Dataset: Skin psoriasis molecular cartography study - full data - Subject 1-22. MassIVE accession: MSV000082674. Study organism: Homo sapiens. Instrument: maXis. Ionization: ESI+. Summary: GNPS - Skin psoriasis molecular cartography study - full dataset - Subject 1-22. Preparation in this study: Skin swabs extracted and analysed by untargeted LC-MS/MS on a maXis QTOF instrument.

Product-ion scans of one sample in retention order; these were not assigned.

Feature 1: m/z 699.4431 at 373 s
         m/z    Intensity
-------------------------
     699.444          100
     697.426           15
     696.468           13
     438.247           11
     253.157           11
     662.436           10
     494.314            9
     668.302            9
     184.976            9
     209.117            9
     321.676            8
     444.277            8
     682.427            8
     267.194            8
     213.109            8
     184.082            8
     225.105            8
     679.490            8
     199.112            7
     477.288            7
     497.830            7
     593.317            7
     189.111            7
     411.235            7
     484.328            7
     588.306            7
     149.131            7
     227.126            7
     382.224            7
     183.097            7
     244.922            7
     429.090            7
     257.113            7
     121.099            6
     683.434            6
     351.216            6

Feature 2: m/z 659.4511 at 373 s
         m/z    Intensity
-------------------------
     159.120          100
     623.428           96
     606.409           66
     319.215           60
     332.215           55
     195.140           54
     641.443           54
     225.159           52
     179.076           51
     410.207           50
     624.419           50
     333.187           50
     456.720           50
     163.155           48
     189.092           47
     623.709           47
     227.132           47
     624.459           47
     229.149           45
     259.160           45
     297.231           45
     453.334           45
     471.356           45
     576.318           45
     282.090           44
     584.320           44
     198.129           42
     295.231           42
     207.101           41
     251.143           41
     461.285           41
     137.131           40
     211.146           40
     243.137           40
     321.245           40
     461.153           40

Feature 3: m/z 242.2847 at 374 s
         m/z    Intensity
-------------------------
     242.287          100
     137.065           21
     226.183           18
     179.140           16
     223.150           15
     196.052            8
     193.047            2

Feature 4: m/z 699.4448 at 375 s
         m/z    Intensity
-------------------------
     697.421          100
     699.442           56
     522.433           44
     171.098           42
     127.112           41
     614.376           40
     349.218           38
     315.220           37
     541.826           37
     695.299           37
     683.411           36
     278.161           36
     365.136           34
     435.310           34
     585.316           33
     684.376           33
     479.205           32
     696.449           31
     280.174           31
     509.277           31
     209.140           29
     371.158           29
     465.342           29
     647.120           29
     391.195           28
     532.578           28
     545.376           28
     600.135           28
     653.385           28
     227.090           27
     290.187           27
     291.204           27
     471.270           27
     573.182           27
     680.445           27
     337.103           26

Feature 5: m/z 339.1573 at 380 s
         m/z    Intensity
-------------------------
     339.159          100
     335.375           55
     337.110           52
     309.664           41
     142.935           40
     106.047           38
     179.142           38
     189.038           38
      98.983           37
     114.094           37
     151.106           36
     179.055           36
     321.270           35
     296.281           34
     323.266           32
     186.828           31
     332.208           31
     125.025           30
     207.113           30
     213.110           29
     274.885           27
     193.196           23
     308.294           19
     144.932           11

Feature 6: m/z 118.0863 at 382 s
         m/z    Intensity
-------------------------
     118.086          100
      97.967           20

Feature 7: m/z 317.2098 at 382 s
         m/z    Intensity
-------------------------
     282.319          100
     231.140           77
     317.208           65
     183.134           60
     269.016           59
     255.039           58
     315.357           50
     163.147           49
     165.129           49
     263.237           43
     267.854           43
     281.253           43
      97.099           41
     116.075           41
     194.164           40
     125.089           39
     141.090           39
     155.103           36
     292.954           33
     204.111           32
     149.058           31
     282.257           26
     263.270           15
     149.860           12

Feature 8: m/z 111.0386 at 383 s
         m/z    Intensity
-------------------------
      99.531          100
      98.515           36
      94.842           34
      81.519           32
      90.530           28
      88.024           24
      87.003           19
     109.516           16

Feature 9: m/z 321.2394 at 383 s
         m/z    Intensity
-------------------------
     321.241          100
     303.299           69
     153.171           52
     111.082           50
     282.320           44
     287.080           41
     279.163           39
     181.944           38
     218.086           36
     209.054           35
     267.109           33
     195.035           32
      96.073           27
     164.116           25

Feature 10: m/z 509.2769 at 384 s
         m/z    Intensity
-------------------------
     429.320          100
     507.289           47
     309.203           36
     220.801           34
     133.084           33
     123.041           32
     209.160           32
      90.062           30
      83.088           29
     191.107           29
     227.126           28
     366.154           28
     299.055           27
     429.367           27
     288.169           26
     344.195           26
     235.140           25
     365.133           25
     430.328           25
     217.159           24
     109.100           24
     241.113           24
     295.190           24
     406.043           23
     121.095           23
     367.292           22
     372.055           22
     427.387           22
     275.191           22
     416.261           22
     169.094           21
     375.202           21
     458.318           21
     247.183           20
     506.405           20
     332.179           19

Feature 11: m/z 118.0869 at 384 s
         m/z    Intensity
-------------------------
     118.086          100
     118.108           24
     117.050           22

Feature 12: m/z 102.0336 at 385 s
         m/z    Intensity
-------------------------
      88.023          100
      99.530           75
      97.025           48
      99.448           39
      79.018           34
      93.774           22

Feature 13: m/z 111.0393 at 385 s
         m/z    Intensity
-------------------------
      88.026          100
      96.007           93
      99.014           91
     102.036           84
     106.034           82
      87.002           72
      97.025           71

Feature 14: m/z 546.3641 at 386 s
         m/z    Intensity
-------------------------
     451.355          100
     451.247           90
     468.388           90
     469.407           88
     127.148           83
      89.058           81
     511.318           81
     371.177           80
     151.096           79
     297.161           74
     309.297           74
     542.668           71
     104.074           69
     166.096           69
     501.277           69
     168.108           67
     360.927           66
     374.767           66
      96.085           65
     232.129           65
     249.143           65
     429.279           65
     195.132           64
     546.370           64
     247.208           62
     256.998           62
     211.169           61
     311.181           61
     526.991           61
     133.088           60
     177.105           60
     116.860           59
     380.213           59
     259.170           56
     325.262           56
     429.242           56

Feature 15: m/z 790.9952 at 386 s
         m/z    Intensity
-------------------------
     789.010          100
     133.085           88
      91.057           69
     789.444           63
     177.114           61
     737.504           60
     431.337           52
     516.791           51
     788.452           51
     421.342           48
     493.307           47
     627.184           46
     363.182           43
     313.169           43
     369.196           43
     131.067           42
     566.798           42
     587.366           42
     777.208           42
     308.717           41
     163.109           40
     189.109           40
     257.075           40
     319.057           40
     436.895           40
     733.283           40
     312.328           39
     361.241           38
     421.220           38
      81.071           38
     356.225           38
     573.368           38
     469.196           37
     486.232           37
     581.316           37
     787.394           37

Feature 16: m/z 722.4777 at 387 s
         m/z    Intensity
-------------------------
     133.085          100
     718.516           84
     291.233           80
     506.368           79
     722.471           76
     191.115           75
     131.074           65
     451.234           65
     155.098           64
     230.089           63
     337.175           57
     720.417           57
     241.122           55
     247.210           55
     146.090           53
     149.097           52
     202.178           52
     210.116           52
     713.978           50
     330.752           49
     265.163           48
     703.499           48
     260.766           48
     265.247           48
     257.065           47
     272.208           47
     390.263           47
     589.381           47
     261.110           46
     227.134           45
     719.535           45
     269.155           44
     332.120           44
      74.918           43
     714.993           43
     719.362           43

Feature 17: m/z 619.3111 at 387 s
         m/z    Intensity
-------------------------
     619.310          100
     499.360           21
     617.366           14
     321.241           13
     515.350           12
     425.312           11
     353.746           10
     221.139           10
     443.037            9
     472.194            9
     585.421            9
     507.976            8
     601.394            8
     175.147            8
     201.851            8
     239.083            8
     287.148            7
     600.412            7
     392.226            7
      87.042            7
     554.550            7
     229.125            7
     351.301            7
     389.213            7
     295.084            7
     353.241            7
     349.221            7
      98.101            7
     519.447            7
     159.117            7
     508.962            7
     240.098            6
     421.305            6
     550.405            6
     165.090            6
     187.156            6

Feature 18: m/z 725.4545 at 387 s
         m/z    Intensity
-------------------------
     723.481          100
     722.474           57
     725.452           31
     133.088           23
     221.135           21
     606.712           20
     227.127           17
     453.822           17
     209.114           17
     252.161           17
     294.221           16
     395.259           16
     159.072           16
      89.057           15
     713.974           15
     199.130           15
     581.296           15
     715.469           15
     102.070           15
     425.244           15
     392.872           15
      85.102           14
     190.121           14
     369.152           14
     437.315           14
     722.978           14
     407.205           14
     716.455           14
     183.126           14
     212.161           14
     377.234           14
     717.440           14
     127.150           13
     591.347           13
     289.179           13
     298.161           13

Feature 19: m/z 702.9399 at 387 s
         m/z    Intensity
-------------------------
     702.941          100
     700.959           99
     291.234           50
     692.958           42
     363.193           36
     144.088           35
     337.201           33
     159.107           33
     151.113           31
     343.225           31
     175.097           31
     165.098           30
     164.057           30
     701.400           28
     135.080           28
     372.173           28
     397.261           28
     691.962           28
     123.065           27
     250.906           27
     289.145           27
     247.204           27
     582.529           27
     665.437           27
     405.265           26
     644.966           26
     211.120           26
     294.245           26
     646.391           26
      97.099           25
     102.066           25
     171.098           25
     236.153           25
     264.148           25
     369.221           25
     540.461           25

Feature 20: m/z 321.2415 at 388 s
         m/z    Intensity
-------------------------
     321.238          100
     303.189           50
     151.174           45
     206.069           41
     243.170           38
     157.030           38
     305.199           36
     211.166           34
     263.235           29
     305.046           29
     121.012           27
     219.079           27
     304.186           27
     268.140           26
     245.220           22
     245.267           22
     319.298           20

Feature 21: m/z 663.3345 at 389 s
         m/z    Intensity
-------------------------
     663.336          100
     661.397           17
     256.119           10
     222.129           10
     341.688            9
     645.431            9
     303.191            9
     293.212            9
     193.132            8
     309.202            8
     147.113            8
     223.146            8
     360.988            8
     458.318            8
     507.138            8
     630.454            8
     207.135            8
     218.124            8
     335.262            8
     366.268            8
     471.343            8
     249.146            8
     660.079            8
     155.088            7
     329.214            7
     285.113            7
     297.185            7
     195.107            7
     543.381            7
     661.300            7
     263.150            7
     284.177            6
     627.462            6
     646.492            6
     421.297            6
     483.173            6

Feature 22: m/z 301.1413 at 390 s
         m/z    Intensity
-------------------------
     301.144          100
     211.166           30
      95.084           27
     175.095           25
     200.104           25
     237.117           24
     109.098           23
     240.194           16
     299.303           13

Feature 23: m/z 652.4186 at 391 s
         m/z    Intensity
-------------------------
     184.073          100
     652.415           85
     243.146           25
     121.064           22
     170.070           22
     329.193           21
     277.051           20
     284.327           20
     467.192           20
     233.118           20
     179.145           19
     211.886           19
     344.922           19
     166.129           18
     561.332           18
     163.076           18
     201.160           18
     267.044           18
     325.155           17
     179.084           17
     547.258           17
     293.223           16
     506.794           16
     280.167           16
     468.284           16
     239.268           15
     423.189           15
     613.366           15
     223.072           15
     591.420           15
     177.123           15
     199.078           15
     295.184           15
     386.386           15
     467.311           15
     549.283           15

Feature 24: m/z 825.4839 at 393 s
         m/z    Intensity
-------------------------
     245.140          100
     483.368           66
     313.275           63
     227.128           59
     501.380           31
     314.279           26
     246.140           24
     284.327           24
     229.131           18
     449.307           13
     315.281           13
     398.225           13
     484.372           13
     753.751           13
     171.102           12
     295.078           12
     823.536           12
      84.117           12
     769.392           12
     253.103           12
     457.277           12
     595.246           12
     805.358           12
     172.103           11
     275.261           11
     277.210           11
     313.165           11
     453.141           11
     524.298           10
     125.094           10
     374.186           10
     561.374           10
     275.201           10
     321.245           10
     711.649           10
     314.317            9

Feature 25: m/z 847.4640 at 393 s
         m/z    Intensity
-------------------------
     847.473          100
     429.173           39
     649.458           28
     347.099           27
     446.337           27
     429.098           26
     267.116           25
     284.327           25
     699.446           25
     245.141           25
     314.281           25
     479.114           25
     484.382           25
     634.399           24
     490.036           23
     149.060           23
     845.449           21
     217.197           21
     227.000           21
     347.178           21
     374.236           21
     375.268           20
     462.336           20
     213.109           20
     273.052           20
     300.064           20
     660.380           20
     714.319           20
     209.134           19
     314.070           19
     374.294           19
     436.289           19
     687.473           19
     485.334           19
     184.074           19
     401.222           19

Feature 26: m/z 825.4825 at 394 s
         m/z    Intensity
-------------------------
     245.141          100
     227.129           84
     217.168           63
     486.132           56
     285.345           54
     591.347           53
     553.278           52
     243.124           50
     415.199           50
     103.032           49
     171.101           49
     421.216           49
     823.565           49
      95.086           48
     501.398           48
     385.237           46
     313.270           46
     412.219           46
     525.327           45
     177.123           44
     387.931           44
     709.417           44
     323.186           42
     512.925           42
     345.239           41
     483.365           41
     785.465           41
     177.091           40
     499.308           40
     664.351           40
     809.521           40
     823.423           40
     140.058           39
     561.350           39
     591.396           39
     628.549           39

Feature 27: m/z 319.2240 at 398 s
         m/z    Intensity
-------------------------
     319.227          100
     200.126           39
     317.699           39
     266.272           34
     107.067           28
     253.248           27
     287.181           23
     317.213           22
     147.118           22
     159.115           21
     192.191           20
     247.248           19
     282.805           15
     271.016           14
     284.107            7

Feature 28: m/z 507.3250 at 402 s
         m/z    Intensity
-------------------------
     507.325          100
     505.345           30
     188.109           29
     265.166           27
     481.222           27
     215.072           25
     248.933           25
     495.754           25
     220.104           25
     232.126           24
     488.255           24
     472.306           23
     327.197           22
     358.710           22
     143.106           21
     177.112           21
     191.173           21
     315.293           20
     351.167           20
     193.207           20
     213.155           20
     406.239           20
     221.136           19
     331.167           19
     417.182           19
     447.151           19
     297.239           19
     322.396           19
     359.211           19
     498.860           19
     505.237           18
     171.119           18
     185.133           18
     364.205           18
     319.217           17
     329.286           17

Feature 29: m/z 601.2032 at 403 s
         m/z    Intensity
-------------------------
     601.208          100
     167.143           25
     381.095           22
     146.092           17
     169.081           16
     469.748           16
     233.079           15
     138.137           15
     435.372           15
     415.254           14
     517.370           14
     306.109           13
     409.302           13
     191.137           12
     232.175           12
     133.088           12
     121.040           12
     283.253           12
     151.118           12
     331.364           12
     239.154           11
     599.302           11
     397.262           11
     215.139           11
     227.123           11
     228.133           11
     235.098           11
     275.178           11
     309.276           11
     175.144           11
     323.257           11
     382.134           11
     391.238           11
     163.074           10
     139.120           10
     149.094           10

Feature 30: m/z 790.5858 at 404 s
         m/z    Intensity
-------------------------
     790.583          100
     133.088           32
     182.121           24
     177.113           22
     283.153           21
     363.261           20
     595.318           20
     787.492           20
     409.209           19
     227.127           18
     106.049           18
     233.078           18
     246.144           18
     418.255           18
     745.494           17
     771.825           17
     275.194           16
     277.170           16
     773.557           16
     189.161           16
     187.110           16
     726.468           16
     490.102           15
     297.147           15
     451.150           15
     473.292           15
     155.148           14
     403.287           14
     461.712           14
     485.277           14
     562.278           14
     716.546           14
     231.143           14
     189.051           14
     365.261           14
     655.333           14

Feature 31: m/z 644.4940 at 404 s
         m/z    Intensity
-------------------------
     644.487          100
     137.133           90
     461.298           84
     459.281           74
     295.180           62
     215.145           55
     171.094           55
     339.201           52
     290.177           50
     641.418           50
     455.352           48
     435.326           48
     467.338           47
     474.235           46
     223.164           45
     415.272           45
     101.094           44
      89.057           43
     109.065           43
     472.345           43
     624.440           43
     642.944           42
     144.078           41
     191.184           41
     264.141           41
     291.163           41
     461.208           41
     451.330           41
     177.114           40
     309.188           40
     395.287           40
     465.303           40
     260.166           39
     327.312           39
     529.170           39
     190.113           38

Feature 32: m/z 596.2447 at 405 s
         m/z    Intensity
-------------------------
     163.076          100
     149.060           97
     415.288           71
     164.078           69
     193.088           69
     407.249           67
     229.125           60
     451.154           60
     525.254           60
     411.323           58
     221.127           57
     145.061           55
     245.149           55
     223.134           54
     469.274           54
     291.262           53
     563.339           53
     209.085           52
     341.104           51
     369.123           51
     471.188           51
     105.042           50
     407.321           50
     359.261           49
     393.230           49
     423.291           49
     383.192           48
     451.230           47
     147.079           45
     253.134           45
     594.489           45
     211.091           44
     496.314           44
     193.049           43
     389.290           43
     577.387           42

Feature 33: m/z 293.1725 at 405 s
         m/z    Intensity
-------------------------
     195.112          100
     121.064           90
      90.973           78
     198.902           72
     151.108           69
     215.122           62
     291.157           60
     250.950           58
     234.927           53
     265.137           50
      99.042           44
     215.160           43
     216.138           31

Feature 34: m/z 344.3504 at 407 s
         m/z    Intensity
-------------------------
     326.344          100
     109.115           77
      97.099           76
     334.203           72
     105.034           71
     287.208           70
     285.183           67
     327.240           60
     328.338           54
     124.119           52
     199.171           52
     241.236           52
     163.075           49
     296.328           45
     309.202           45
     327.340           45
     329.181           41
     327.298           39
     342.276           39
     327.204           33
     287.895           30
     297.274           30
     329.210           22
     327.096           14
     327.841           14

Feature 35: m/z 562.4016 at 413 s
         m/z    Intensity
-------------------------
     562.403          100
     234.166           34
     451.285           33
     505.278           31
     158.073           28
      93.071           26
     109.106           26
     233.154           26
     433.330           24
     470.809           24
     209.022           23
     500.348           23
     203.175           23
      95.084           22
     547.351           22
      81.067           22
     275.122           21
     496.359           21
     559.407           21
     162.100           21
     499.339           21
     319.189           20
     439.151           20
     151.113           20
     359.079           20
     201.128           18
     207.098           18
     270.322           18
     519.149           18
     523.278           18
     223.132           18
     336.191           18
     507.381           18
     187.150           17
     197.125           17
     288.203           17

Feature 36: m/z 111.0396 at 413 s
         m/z    Intensity
-------------------------
      96.011          100
      99.012           89
      93.998           56

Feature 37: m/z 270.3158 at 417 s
         m/z    Intensity
-------------------------
     270.318          100
     123.065           16
     188.088           14
     145.097           13
     113.056           12
     253.008           12
     228.226           11
     125.091            9

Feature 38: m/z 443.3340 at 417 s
         m/z    Intensity
-------------------------
     443.337          100
     425.330           15
     145.102           14
     151.100           13
     415.235           13
     248.118           12
     424.342           11
     339.299           11
     375.710           11
     441.336           11
     167.143           11
     293.202           11
     361.203           11
     304.127           10
     160.832           10
     159.117           10
     299.254           10
     383.199           10
     395.247           10
      98.989            9
     347.333            9
     407.225            9
     225.126            9
     377.948            9
     388.322            8
     158.972            8
     241.224            8
     200.129            7
     281.252            7
     288.105            7
     265.244            6
     427.362            6
     357.186            5
     419.854            5
     439.992            5
     371.169            5

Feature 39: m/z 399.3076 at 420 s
         m/z    Intensity
-------------------------
     399.304          100
     252.155           27
     352.715           26
     362.133           26
     207.027           21
     163.041           20
     317.196           20
     227.132           19
     346.230           19
     164.068           19
     237.141           19
     319.103           19
     129.091           18
     201.927           15
     331.212           15
     170.096           15
     396.434           14
      85.099           13
     364.137           12
     295.252           11
     310.284           11
     381.272           10
     349.745           10
     365.302            6
     345.213            5

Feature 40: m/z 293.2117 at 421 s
         m/z    Intensity
-------------------------
      95.049          100
     276.915           94
     105.066           81
     188.077           81
     258.147           77
     191.024           75
     191.137           73
     151.111           69
     218.203           67
     275.193           66
     145.094           64
     178.130           52
     247.211           50
     253.821           44
     232.123           36
     135.135           34
     188.096           31
     107.048           30
